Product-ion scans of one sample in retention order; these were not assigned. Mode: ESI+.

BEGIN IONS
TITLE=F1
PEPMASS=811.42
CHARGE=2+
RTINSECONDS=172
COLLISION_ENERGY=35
308.11 3
665.74 9
666.50 16
671.69 3
680.15 70
680.96 15
722.48 7
723.25 14
727.66 6
736.63 100
737.45 20
788.10 16
788.94 4
793.18 7
793.91 5
994.43 5
1065.39 10
1066.53 8
1164.43 16
1165.46 18
1166.49 6
1221.54 11
1222.57 8
1223.59 3
END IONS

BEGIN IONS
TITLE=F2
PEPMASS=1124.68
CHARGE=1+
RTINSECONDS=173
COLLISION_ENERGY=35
864.50 4
995.57 8
1038.56 6
1065.49 22
1066.51 100
1067.60 7
1096.58 3
1105.71 6
1106.59 26
END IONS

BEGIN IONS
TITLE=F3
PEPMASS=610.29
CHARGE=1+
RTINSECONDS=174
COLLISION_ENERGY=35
195.11 14
236.16 8
365.24 11
366.23 5
368.11 8
397.24 78
398.28 23
436.08 13
437.21 3
448.22 100
449.21 23
577.18 16
578.18 7
592.21 4
END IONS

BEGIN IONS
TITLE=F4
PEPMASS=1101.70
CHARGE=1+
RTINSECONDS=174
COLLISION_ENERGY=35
339.19 9
372.33 5
485.24 13
486.20 8
504.29 6
607.33 10
632.32 6
647.22 23
665.20 100
891.39 5
892.10 6
970.42 3
1043.28 22
1083.59 23
END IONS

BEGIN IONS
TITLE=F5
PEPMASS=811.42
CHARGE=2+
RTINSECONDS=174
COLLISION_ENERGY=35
308.28 4
666.06 24
666.97 4
679.73 33
680.33 41
680.97 12
722.30 9
723.04 12
727.64 6
728.55 3
736.61 100
737.44 18
788.14 16
788.96 4
793.13 8
793.95 5
994.42 5
995.43 4
1065.39 10
1066.42 5
1164.47 20
1165.45 15
1166.37 6
1221.47 8
1222.51 9
1223.53 3
END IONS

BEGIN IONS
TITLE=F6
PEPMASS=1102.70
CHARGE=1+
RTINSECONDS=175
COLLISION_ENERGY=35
339.25 6
372.18 3
485.32 17
486.19 20
487.15 3
504.42 5
505.33 6
607.20 5
608.35 17
632.20 4
647.20 24
648.24 26
665.17 76
666.29 100
745.58 8
746.35 4
835.55 5
874.80 5
892.23 10
893.50 10
971.45 9
989.35 7
1044.36 41
1084.46 43
END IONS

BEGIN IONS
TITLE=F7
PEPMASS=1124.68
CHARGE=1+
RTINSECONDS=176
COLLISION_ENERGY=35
864.48 4
994.46 3
995.52 9
1038.60 6
1065.65 40
1066.58 100
1067.65 6
1096.53 3
1105.67 8
1106.58 26
END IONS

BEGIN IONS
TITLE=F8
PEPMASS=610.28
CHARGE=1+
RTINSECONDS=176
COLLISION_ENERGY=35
195.19 15
224.09 3
236.17 7
365.20 12
366.22 5
368.12 10
397.21 74
398.31 17
436.22 12
448.19 100
449.27 21
577.15 16
578.21 7
END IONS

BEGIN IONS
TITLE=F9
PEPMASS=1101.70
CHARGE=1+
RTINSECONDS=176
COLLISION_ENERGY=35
339.11 7
485.25 12
486.28 7
504.20 6
514.28 4
598.25 4
607.25 13
647.29 29
665.21 100
745.29 5
892.23 6
970.48 4
988.55 4
1043.38 21
1083.53 24
END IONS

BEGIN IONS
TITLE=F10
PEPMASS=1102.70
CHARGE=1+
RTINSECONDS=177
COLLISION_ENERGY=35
339.23 11
340.33 3
372.08 4
485.31 18
486.18 19
487.14 3
504.11 5
505.20 4
514.29 4
536.14 6
598.42 5
599.24 7
607.20 7
608.28 11
638.29 5
647.16 18
648.34 33
665.21 69
666.24 100
746.38 6
833.19 3
875.47 5
892.36 13
893.30 10
971.48 6
989.51 5
1044.43 23
1074.49 8
1084.50 34
END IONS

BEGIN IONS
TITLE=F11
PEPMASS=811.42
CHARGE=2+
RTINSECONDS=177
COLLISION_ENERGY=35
308.23 3
666.11 23
666.94 5
679.80 38
680.48 42
722.64 19
723.48 5
727.56 5
736.58 100
737.44 18
788.06 17
788.95 4
792.85 3
793.58 7
994.38 5
995.47 3
1065.44 9
1066.42 5
1164.54 20
1165.51 11
1166.46 4
1221.48 11
1222.48 9
1223.47 3
END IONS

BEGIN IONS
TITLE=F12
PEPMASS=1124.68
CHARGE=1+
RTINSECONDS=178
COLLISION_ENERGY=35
864.46 3
994.46 4
995.51 10
1037.64 4
1038.57 6
1065.49 48
1066.53 100
1067.60 8
1096.57 3
1105.72 14
1106.63 25
END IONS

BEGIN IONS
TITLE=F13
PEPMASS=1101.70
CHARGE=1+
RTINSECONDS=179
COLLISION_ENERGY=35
339.20 6
391.24 4
485.18 16
486.19 9
504.26 3
514.22 5
536.10 7
598.14 4
607.21 16
632.20 5
647.28 26
665.27 100
745.30 4
891.22 4
892.16 9
970.02 3
988.47 4
1043.32 21
1083.54 23
END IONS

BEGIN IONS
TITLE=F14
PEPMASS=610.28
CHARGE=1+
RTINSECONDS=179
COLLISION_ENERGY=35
174.10 3
195.08 17
236.27 7
365.20 13
366.20 4
368.27 10
397.22 79
398.23 19
436.11 13
448.20 100
449.20 23
577.18 19
578.21 6
592.27 3
END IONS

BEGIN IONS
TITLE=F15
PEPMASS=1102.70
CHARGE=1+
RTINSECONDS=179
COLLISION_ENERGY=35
339.22 6
373.33 4
391.22 4
485.33 19
486.19 22
487.27 8
504.38 8
536.21 3
607.22 10
608.26 9
633.41 5
647.22 20
648.23 30
665.23 87
666.26 100
745.33 4
746.35 4
833.96 4
835.36 3
875.11 4
891.22 3
892.76 9
893.54 7
971.57 4
989.38 6
1044.50 35
1074.42 4
1084.54 32
END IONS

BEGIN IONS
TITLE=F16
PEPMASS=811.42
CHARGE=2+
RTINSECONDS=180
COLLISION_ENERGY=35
533.61 4
666.14 37
666.88 6
671.13 3
671.85 5
680.12 93
680.90 22
722.80 25
723.54 5
727.82 8
728.58 5
736.39 48
737.03 100
737.84 6
780.29 3
788.17 16
788.97 8
793.13 8
793.78 7
994.35 4
995.40 6
1065.35 8
1066.41 13
1067.45 3
1164.47 20
1165.45 31
1166.45 8
1221.65 10
1222.53 16
1223.61 4
END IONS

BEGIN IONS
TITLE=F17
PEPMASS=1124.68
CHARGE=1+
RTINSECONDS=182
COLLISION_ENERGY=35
863.46 4
864.50 4
994.52 6
995.53 9
1037.59 4
1038.57 7
1065.72 76
1066.59 100
1067.61 7
1096.58 4
1105.58 13
1106.58 27
END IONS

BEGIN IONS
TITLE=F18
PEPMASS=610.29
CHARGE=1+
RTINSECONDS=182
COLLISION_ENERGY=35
195.13 16
236.17 8
365.23 12
366.22 4
368.12 10
397.20 80
398.20 18
436.09 13
448.19 100
449.16 23
577.21 18
578.24 7
END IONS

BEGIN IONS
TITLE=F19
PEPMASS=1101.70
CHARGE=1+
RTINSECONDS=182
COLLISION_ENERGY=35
339.23 4
391.28 3
485.28 16
486.25 9
504.25 5
536.23 4
607.33 13
632.28 5
647.31 22
665.26 100
745.27 3
891.48 5
892.32 8
970.18 3
988.47 4
1043.32 18
1083.57 21
END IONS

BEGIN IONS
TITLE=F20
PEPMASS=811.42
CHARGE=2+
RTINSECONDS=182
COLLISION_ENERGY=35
308.18 4
665.76 13
666.51 14
680.08 72
680.96 11
722.62 19
723.49 4
727.58 7
736.54 100
737.39 19
788.17 17
788.85 4
793.36 10
994.38 4
995.39 3
1065.41 8
1066.45 6
1164.48 20
1165.48 14
1166.52 4
1221.46 10
1222.47 9
END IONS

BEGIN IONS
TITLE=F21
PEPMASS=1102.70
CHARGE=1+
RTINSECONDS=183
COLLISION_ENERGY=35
339.25 10
485.36 12
486.40 17
487.26 3
504.34 4
505.42 3
514.19 6
607.30 7
608.22 15
620.26 3
633.28 3
647.23 16
648.30 17
665.22 77
666.31 100
746.22 3
835.20 4
892.48 10
893.38 6
971.53 4
1043.91 4
1044.51 23
1084.60 35
END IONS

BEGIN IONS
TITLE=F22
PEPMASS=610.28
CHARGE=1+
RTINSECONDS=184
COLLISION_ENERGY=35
195.13 18
224.06 3
236.15 7
365.19 11
366.25 4
368.15 10
397.17 79
398.19 20
436.11 15
437.23 3
448.14 100
449.18 28
577.23 19
578.33 8
END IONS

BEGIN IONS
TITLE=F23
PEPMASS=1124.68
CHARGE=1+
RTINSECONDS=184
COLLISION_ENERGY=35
863.36 4
864.44 4
994.55 7
995.51 8
1037.46 4
1038.52 6
1065.60 80
1066.55 100
1067.60 7
1096.65 3
1105.55 19
1106.62 27
END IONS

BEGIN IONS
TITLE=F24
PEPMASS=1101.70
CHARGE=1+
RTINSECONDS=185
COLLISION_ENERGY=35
339.11 6
391.28 4
485.29 12
486.29 5
536.12 3
607.24 10
632.37 7
647.19 27
665.19 100
859.51 3
891.33 5
892.38 4
970.37 4
1043.28 20
1083.46 15
END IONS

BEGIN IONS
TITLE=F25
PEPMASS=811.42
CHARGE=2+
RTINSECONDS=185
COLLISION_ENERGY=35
308.18 6
538.20 3
666.09 33
666.89 6
671.22 3
679.71 50
680.45 67
681.37 3
722.62 29
723.49 3
727.60 10
728.40 4
736.21 79
736.94 100
737.79 4
788.03 21
788.87 6
793.18 11
793.93 7
994.36 8
995.39 4
1065.36 16
1066.43 7
1067.48 3
1136.62 4
1164.50 31
1165.43 23
1166.37 9
1221.50 14
1222.51 11
1223.48 5
END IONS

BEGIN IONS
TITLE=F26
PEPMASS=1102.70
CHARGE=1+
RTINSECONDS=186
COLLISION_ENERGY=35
340.26 4
392.30 3
485.37 5
486.34 12
487.37 7
504.30 5
505.27 4
514.15 4
537.22 3
598.19 3
599.22 4
607.11 9
607.93 6
608.58 5
647.23 14
648.29 24
665.21 60
666.34 100
746.16 3
892.52 7
893.39 5
1044.27 37
1084.48 32
END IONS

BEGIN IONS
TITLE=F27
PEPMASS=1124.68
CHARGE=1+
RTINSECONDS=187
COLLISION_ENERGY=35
863.48 3
864.45 3
994.53 6
995.53 8
1037.53 4
1038.53 6
1065.50 77
1066.56 100
1067.64 5
1105.57 19
1106.59 24
END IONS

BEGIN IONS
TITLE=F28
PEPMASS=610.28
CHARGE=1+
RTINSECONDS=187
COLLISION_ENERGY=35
195.15 16
236.19 7
365.28 13
366.27 5
368.16 10
397.23 82
398.28 19
436.10 13
448.22 100
449.18 22
577.23 19
578.31 6
592.19 4
END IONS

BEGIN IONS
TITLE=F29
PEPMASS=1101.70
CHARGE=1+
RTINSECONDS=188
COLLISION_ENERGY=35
339.10 6
391.28 5
485.20 20
486.08 7
504.16 4
514.33 4
607.22 13
632.30 5
647.27 21
665.13 100
745.36 4
859.34 3
892.16 7
988.43 4
1043.43 20
1083.46 26
END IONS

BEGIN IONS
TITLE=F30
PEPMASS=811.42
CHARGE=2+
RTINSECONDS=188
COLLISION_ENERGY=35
308.19 4
666.10 26
666.98 9
680.29 100
681.38 7
722.77 19
723.48 5
728.12 6
736.14 5
736.89 99
737.87 7
788.43 21
793.16 4
793.82 6
794.74 3
995.23 4
1065.35 5
1066.40 12
1137.67 4
1164.44 18
1165.50 37
1166.54 5
1221.46 5
1222.52 14
1223.55 6
END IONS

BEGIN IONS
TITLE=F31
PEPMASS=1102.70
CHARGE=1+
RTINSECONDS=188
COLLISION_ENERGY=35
340.21 4
356.92 4
391.13 5
485.37 16
486.30 24
487.18 7
505.26 6
536.79 4
607.35 12
608.20 9
633.36 5
638.30 4
647.26 21
648.33 30
665.25 67
666.27 100
746.30 5
858.55 4
860.36 4
874.32 3
875.48 4
892.47 8
893.37 7
971.45 4
989.36 7
1044.39 27
1084.48 38
END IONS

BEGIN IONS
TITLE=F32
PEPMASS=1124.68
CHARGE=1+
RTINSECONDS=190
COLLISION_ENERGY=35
864.49 4
994.49 5
995.51 9
1038.49 6
1065.61 56
1066.55 100
1067.59 6
1096.57 4
1105.56 10
1106.55 28
END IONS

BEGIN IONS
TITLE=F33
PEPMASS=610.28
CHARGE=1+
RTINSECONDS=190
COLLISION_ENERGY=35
174.11 4
195.12 16
236.19 7
365.25 12
366.26 4
368.16 11
397.19 80
398.21 18
436.10 14
448.14 100
449.17 24
577.22 19
578.25 6
592.24 4
END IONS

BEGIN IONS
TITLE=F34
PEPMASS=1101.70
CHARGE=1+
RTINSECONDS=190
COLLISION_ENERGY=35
339.10 6
372.18 3
391.29 4
485.31 14
486.13 9
504.19 7
514.25 4
536.30 3
607.25 11
632.13 4
647.34 23
665.26 100
745.40 4
834.40 4
859.35 4
892.40 9
970.46 4
1043.37 21
1083.60 23
END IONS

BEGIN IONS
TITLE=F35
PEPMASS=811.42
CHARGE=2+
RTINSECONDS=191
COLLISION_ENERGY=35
308.14 3
666.14 28
666.92 6
680.09 75
680.97 12
722.67 17
723.51 4
727.67 6
728.51 6
736.62 100
737.41 32
780.28 3
788.15 18
788.92 4
793.08 5
793.80 4
994.46 5
995.42 5
1065.37 8
1066.47 8
1067.48 3
1164.42 16
1165.45 17
1166.47 9
1221.46 8
1222.46 11
1223.44 4
END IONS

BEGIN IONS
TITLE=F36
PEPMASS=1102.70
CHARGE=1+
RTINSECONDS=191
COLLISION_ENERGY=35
339.21 9
340.22 5
372.13 3
391.32 5
485.15 13
486.26 21
487.30 4
504.23 9
505.20 4
515.04 4
536.15 3
607.19 8
608.26 8
633.09 4
647.27 22
648.37 18
665.22 66
666.31 100
712.54 4
834.11 3
860.38 4
892.46 5
893.29 7
970.44 4
971.44 8
989.39 5
1044.24 33
1083.40 4
1084.47 40
END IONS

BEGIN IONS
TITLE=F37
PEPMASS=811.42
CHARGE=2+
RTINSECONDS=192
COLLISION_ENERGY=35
666.20 34
667.25 5
680.20 83
681.04 25
722.75 22
727.91 5
736.67 100
737.30 28
737.92 6
780.47 4
788.42 19
793.55 13
794.34 7
994.52 4
995.41 5
1065.48 7
1066.35 8
1137.58 3
1164.46 12
1165.47 26
1166.44 8
1221.66 6
1222.47 14
1223.60 4
1359.59 3
END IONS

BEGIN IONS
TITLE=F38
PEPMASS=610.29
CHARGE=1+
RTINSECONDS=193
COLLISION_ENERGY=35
195.16 15
236.16 7
365.24 14
366.18 5
368.18 8
397.21 76
398.24 18
436.12 11
448.18 100
449.20 23
577.19 15
578.21 7
592.21 3
END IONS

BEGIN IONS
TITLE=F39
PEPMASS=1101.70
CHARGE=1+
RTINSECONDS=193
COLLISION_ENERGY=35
339.12 8
372.12 4
391.19 6
485.27 14
486.26 13
504.11 6
536.22 3
607.24 12
632.41 6
647.30 27
665.14 100
745.34 3
891.62 6
892.40 7
970.15 4
1043.27 23
1083.48 23
END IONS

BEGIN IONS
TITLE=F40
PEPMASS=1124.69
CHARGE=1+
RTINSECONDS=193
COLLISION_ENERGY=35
864.39 4
994.48 3
995.51 8
1038.56 5
1065.62 39
1066.58 100
1067.61 7
1096.55 3
1105.51 7
1106.57 28
END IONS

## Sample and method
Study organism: Spinacia oleracea
Mass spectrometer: LTQ-FT (Thermo Fisher Scientific)
This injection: treatment: normal film; tissue: leaf; organism: Spinacia oleracea; cultivar: Nihon
